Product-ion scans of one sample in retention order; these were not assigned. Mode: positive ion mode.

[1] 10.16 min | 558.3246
558.322[1.00]
541.289[0.15]
497.293[0.11]
356.170[0.12]
355.244[0.21]
355.217[0.12]
327.229[0.26]
242.159[0.18]
242.143[0.33]
204.099[0.23]
187.065[0.20]
185.127[0.59]
157.136[0.24]
143.122[0.18]

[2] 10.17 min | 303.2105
190.129[0.34]
190.118[0.23]
189.116[0.52]
181.045[0.17]
160.974[0.05]
143.115[0.40]
133.103[0.29]
132.106[0.29]
110.069[0.09]
87.101[0.56]
87.089[0.08]
86.097[1.00]
84.959[0.12]
69.077[0.07]

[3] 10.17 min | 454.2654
436.265[0.05]
269.156[0.58]
251.152[0.23]
158.115[0.38]
156.073[1.00]
110.073[0.63]
95.059[0.05]
86.097[0.43]
72.082[0.02]

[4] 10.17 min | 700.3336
700.339[1.00]
598.206[0.15]
373.224[0.08]
155.078[0.05]

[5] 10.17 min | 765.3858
765.387[1.00]
198.081[0.05]

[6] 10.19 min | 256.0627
256.059[0.21]
233.057[0.26]
197.026[0.81]
165.076[0.28]
151.020[1.00]
146.987[0.42]
141.006[0.31]
140.928[0.20]
84.962[0.20]
82.957[0.29]
72.941[0.40]
70.962[0.36]
56.946[0.31]
55.939[0.22]

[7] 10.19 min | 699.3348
699.337[0.89]
594.319[0.15]
594.281[0.05]
373.210[1.00]
373.188[0.18]
327.137[0.04]
268.177[0.03]
268.159[0.15]
155.076[0.33]
136.071[0.14]

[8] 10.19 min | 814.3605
814.368[0.83]
488.270[0.03]
488.238[1.00]
488.205[0.08]
488.179[0.06]
470.221[0.06]
431.217[0.19]
299.147[0.18]
268.162[0.21]
240.175[0.08]
221.088[0.02]
155.093[0.05]
155.080[0.09]
143.122[0.02]

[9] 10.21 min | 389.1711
389.173[0.92]
356.083[0.55]
356.068[0.79]
353.146[0.73]
343.159[0.66]
267.994[1.00]
255.107[0.49]
251.968[0.43]
246.111[0.53]
245.134[0.68]
245.121[0.50]
228.099[0.85]
210.090[0.77]
207.030[0.56]

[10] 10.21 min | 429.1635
429.163[1.00]
267.169[0.21]
227.108[0.10]
215.120[0.03]
187.143[0.02]
158.111[0.06]
116.066[0.07]
84.047[0.15]
74.065[0.01]
72.082[0.04]

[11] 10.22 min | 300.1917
192.997[0.06]
174.059[0.09]
144.103[1.00]
129.100[0.25]
72.086[0.11]
72.079[0.08]
70.067[0.38]
56.966[0.05]

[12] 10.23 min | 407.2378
389.217[0.79]
389.170[0.49]
371.238[0.36]
371.136[0.24]
323.183[1.00]
301.122[0.32]
257.129[0.30]
255.105[0.25]
245.120[0.22]
216.119[0.32]
198.109[0.37]
150.093[0.72]
146.114[0.26]
132.085[0.28]

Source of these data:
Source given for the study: vinegar
Acquired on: Agilent 5977B,  TripleTOF5600
Material: commercial vinegar
Title: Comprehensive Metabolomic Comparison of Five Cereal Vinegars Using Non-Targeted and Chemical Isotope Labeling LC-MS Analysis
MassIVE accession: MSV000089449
